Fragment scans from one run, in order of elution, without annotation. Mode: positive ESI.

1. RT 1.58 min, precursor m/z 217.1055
  m_z=91.0527 y=51
  m_z=99.0467 y=17
  m_z=101.0613 y=32
  m_z=105.0335 y=36
  m_z=131.9286 y=24
  m_z=133.9689 y=22
  m_z=141.0276 y=13
  m_z=141.0465 y=33
  m_z=143.0893 y=31
  m_z=144.1257 y=44
  m_z=145.0126 y=33
  m_z=155.0023 y=26
  m_z=156.1182 y=39
  m_z=160.9899 y=22
  m_z=166.0594 y=26
  m_z=174.9898 y=26
  m_z=175.0240 y=27
  m_z=176.9837 y=31
  m_z=178.9039 y=28
  m_z=179.0020 y=60
  m_z=181.9054 y=24
  m_z=182.0717 y=25
  m_z=184.1298 y=34
  m_z=191.0571 y=38
  m_z=195.0492 y=32
  m_z=195.9328 y=31
  m_z=196.0580 y=38
  m_z=197.0108 y=29
  m_z=197.0531 y=32
  m_z=198.0508 y=37
  m_z=204.0525 y=32
  m_z=205.0619 y=50
  m_z=207.0626 y=43
  m_z=212.9545 y=15
  m_z=217.1077 y=100

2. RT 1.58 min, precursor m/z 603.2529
  m_z=105.0310 y=27
  m_z=132.0977 y=23
  m_z=150.0913 y=23
  m_z=169.0989 y=35
  m_z=180.0012 y=23
  m_z=197.0531 y=23
  m_z=223.0372 y=26
  m_z=223.1263 y=30
  m_z=246.0651 y=23
  m_z=256.9775 y=27
  m_z=261.1039 y=61
  m_z=270.9206 y=23
  m_z=293.1945 y=23
  m_z=319.1835 y=28
  m_z=321.1935 y=21
  m_z=337.1043 y=28
  m_z=338.1040 y=40
  m_z=365.1311 y=100
  m_z=366.1400 y=45
  m_z=367.1670 y=22
  m_z=373.0804 y=21
  m_z=387.9530 y=38
  m_z=393.0999 y=31
  m_z=408.9212 y=23
  m_z=415.9751 y=29
  m_z=420.0888 y=36
  m_z=460.5034 y=28
  m_z=462.5493 y=23
  m_z=468.9295 y=28
  m_z=481.1317 y=31
  m_z=495.3342 y=35
  m_z=497.1013 y=30
  m_z=507.9941 y=39
  m_z=520.0019 y=20
  m_z=538.9733 y=20
  m_z=596.8434 y=22

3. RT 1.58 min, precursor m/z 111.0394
  m_z=79.0156 y=53
  m_z=88.0196 y=99
  m_z=90.0066 y=100
  m_z=97.0309 y=87

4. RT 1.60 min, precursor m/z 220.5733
  m_z=99.1081 y=44
  m_z=105.0360 y=43
  m_z=106.0155 y=43
  m_z=106.0380 y=40
  m_z=106.8976 y=29
  m_z=109.1001 y=35
  m_z=120.0855 y=48
  m_z=130.0106 y=48
  m_z=141.0111 y=50
  m_z=143.9992 y=69
  m_z=147.0114 y=49
  m_z=148.0547 y=45
  m_z=148.9924 y=36
  m_z=149.0919 y=30
  m_z=158.0519 y=29
  m_z=160.9891 y=47
  m_z=161.1337 y=53
  m_z=163.0727 y=32
  m_z=163.1489 y=38
  m_z=173.0071 y=34
  m_z=173.9892 y=50
  m_z=175.9854 y=40
  m_z=177.9346 y=29
  m_z=178.1150 y=60
  m_z=179.0001 y=96
  m_z=179.0635 y=32
  m_z=181.0270 y=43
  m_z=182.9420 y=40
  m_z=191.0104 y=21
  m_z=197.0141 y=30
  m_z=200.9460 y=41
  m_z=209.0615 y=100
  m_z=211.0642 y=31
  m_z=218.0798 y=45
  m_z=218.9556 y=39
  m_z=219.0145 y=39

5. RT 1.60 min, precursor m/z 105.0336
  m_z=104.6117 y=24
  m_z=105.0331 y=100
  m_z=105.0738 y=40

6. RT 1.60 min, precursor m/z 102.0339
  m_z=79.0182 y=100
  m_z=79.0625 y=5
  m_z=82.0190 y=23
  m_z=84.9594 y=29
  m_z=88.0239 y=63
  m_z=91.0262 y=20
  m_z=97.0281 y=98
  m_z=100.0008 y=7
  m_z=100.0346 y=19

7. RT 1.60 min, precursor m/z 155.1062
  m_z=93.0729 y=84
  m_z=98.9755 y=59
  m_z=105.0311 y=54
  m_z=106.0298 y=58
  m_z=109.0357 y=13
  m_z=109.0669 y=51
  m_z=109.1072 y=100
  m_z=113.9626 y=58
  m_z=115.0051 y=22
  m_z=115.9666 y=72
  m_z=116.0051 y=26
  m_z=119.0897 y=66
  m_z=126.0647 y=46
  m_z=128.0188 y=58
  m_z=136.0411 y=83
  m_z=143.0394 y=64
  m_z=144.0541 y=58
  m_z=151.0501 y=68
  m_z=152.0438 y=91
  m_z=153.0604 y=84

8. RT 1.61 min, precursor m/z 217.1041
  m_z=98.9795 y=25
  m_z=105.0329 y=44
  m_z=113.0582 y=25
  m_z=125.9897 y=25
  m_z=135.0134 y=22
  m_z=141.0914 y=25
  m_z=147.9869 y=37
  m_z=155.0172 y=21
  m_z=158.0794 y=25
  m_z=160.9913 y=46
  m_z=161.0605 y=23
  m_z=172.9993 y=44
  m_z=179.0023 y=49
  m_z=182.1254 y=25
  m_z=193.9536 y=17
  m_z=195.0521 y=19
  m_z=196.0525 y=31
  m_z=197.9920 y=32
  m_z=198.0172 y=18
  m_z=199.9467 y=30
  m_z=200.0761 y=22
  m_z=201.0418 y=34
  m_z=201.0796 y=30
  m_z=211.0180 y=8
  m_z=215.0282 y=35
  m_z=215.2294 y=9
  m_z=217.1043 y=100

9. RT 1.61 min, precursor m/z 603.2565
  m_z=149.0263 y=19
  m_z=149.0555 y=18
  m_z=150.9670 y=17
  m_z=236.9936 y=14
  m_z=241.0726 y=17
  m_z=260.0880 y=16
  m_z=262.1204 y=26
  m_z=277.1012 y=16
  m_z=288.1170 y=19
  m_z=291.1182 y=23
  m_z=333.0597 y=19
  m_z=337.1187 y=19
  m_z=351.8925 y=24
  m_z=365.1365 y=100
  m_z=366.1370 y=40
  m_z=367.1397 y=17
  m_z=374.2334 y=15
  m_z=375.0916 y=24
  m_z=388.9797 y=15
  m_z=389.0778 y=18
  m_z=391.2141 y=24
  m_z=398.0746 y=22
  m_z=399.0708 y=19
  m_z=416.0562 y=14
  m_z=417.1884 y=15
  m_z=431.0519 y=20
  m_z=435.1316 y=17
  m_z=443.0681 y=22
  m_z=462.1090 y=15
  m_z=467.1445 y=17
  m_z=493.5305 y=18
  m_z=517.0230 y=15
  m_z=517.5340 y=20
  m_z=539.0242 y=20
  m_z=542.9178 y=21
  m_z=592.2042 y=17

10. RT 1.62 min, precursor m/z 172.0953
  m_z=84.9601 y=57
  m_z=91.0508 y=33
  m_z=93.0364 y=41
  m_z=95.0455 y=39
  m_z=95.0836 y=59
  m_z=97.0661 y=45
  m_z=99.0566 y=55
  m_z=107.0867 y=57
  m_z=109.1065 y=67
  m_z=111.0441 y=41
  m_z=114.0913 y=38
  m_z=123.9573 y=49
  m_z=127.0577 y=55
  m_z=128.0300 y=60
  m_z=131.9469 y=43
  m_z=132.0040 y=39
  m_z=137.0563 y=58
  m_z=137.0952 y=53
  m_z=150.0169 y=56
  m_z=153.0899 y=46
  m_z=155.1072 y=100
  m_z=155.9940 y=51
  m_z=168.9929 y=40
  m_z=169.9713 y=47

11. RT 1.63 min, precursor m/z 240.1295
  m_z=89.0603 y=47
  m_z=95.0474 y=26
  m_z=98.9755 y=17
  m_z=99.0447 y=23
  m_z=105.0336 y=100
  m_z=106.0379 y=32
  m_z=112.1215 y=25
  m_z=113.0645 y=30
  m_z=117.0868 y=20
  m_z=123.1131 y=20
  m_z=133.0820 y=21
  m_z=145.9694 y=33
  m_z=149.1015 y=21
  m_z=160.9898 y=51
  m_z=163.0781 y=69
  m_z=164.0847 y=18
  m_z=173.1038 y=26
  m_z=180.0091 y=28
  m_z=183.0199 y=22
  m_z=183.0683 y=27
  m_z=183.1033 y=25
  m_z=195.0487 y=34
  m_z=195.9911 y=30
  m_z=199.0368 y=20
  m_z=200.2025 y=25
  m_z=200.9938 y=33
  m_z=204.0495 y=21
  m_z=208.9349 y=25
  m_z=209.0700 y=25
  m_z=210.9052 y=19
  m_z=216.0439 y=31
  m_z=219.0997 y=41
  m_z=220.9547 y=24
  m_z=221.1143 y=22
  m_z=230.0272 y=20
  m_z=238.0936 y=29

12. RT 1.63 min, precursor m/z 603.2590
  m_z=243.0212 y=12
  m_z=247.0109 y=10
  m_z=255.0273 y=14
  m_z=261.1083 y=10
  m_z=262.1182 y=12
  m_z=265.1348 y=11
  m_z=268.0679 y=14
  m_z=273.0353 y=20
  m_z=310.0814 y=16
  m_z=319.0697 y=11
  m_z=338.0966 y=14
  m_z=346.0760 y=15
  m_z=348.1504 y=10
  m_z=364.9834 y=12
  m_z=365.1351 y=100
  m_z=366.1338 y=28
  m_z=387.0096 y=12
  m_z=389.1168 y=14
  m_z=416.0519 y=12
  m_z=433.9543 y=11
  m_z=448.5292 y=18
  m_z=450.1433 y=21
  m_z=457.1133 y=12
  m_z=472.9505 y=15
  m_z=473.9758 y=14
  m_z=493.1108 y=13
  m_z=516.4172 y=10
  m_z=518.9776 y=10
  m_z=521.7214 y=10
  m_z=527.5549 y=12
  m_z=529.9826 y=15
  m_z=546.5416 y=12
  m_z=564.1625 y=11
  m_z=564.9609 y=11
  m_z=565.4761 y=13
  m_z=577.0327 y=11

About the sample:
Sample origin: Homo sapiens
Acquired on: maXis (Bruker Daltonics maXis series)
Preparation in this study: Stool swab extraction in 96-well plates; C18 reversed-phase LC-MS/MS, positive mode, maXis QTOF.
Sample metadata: material: human stool
Data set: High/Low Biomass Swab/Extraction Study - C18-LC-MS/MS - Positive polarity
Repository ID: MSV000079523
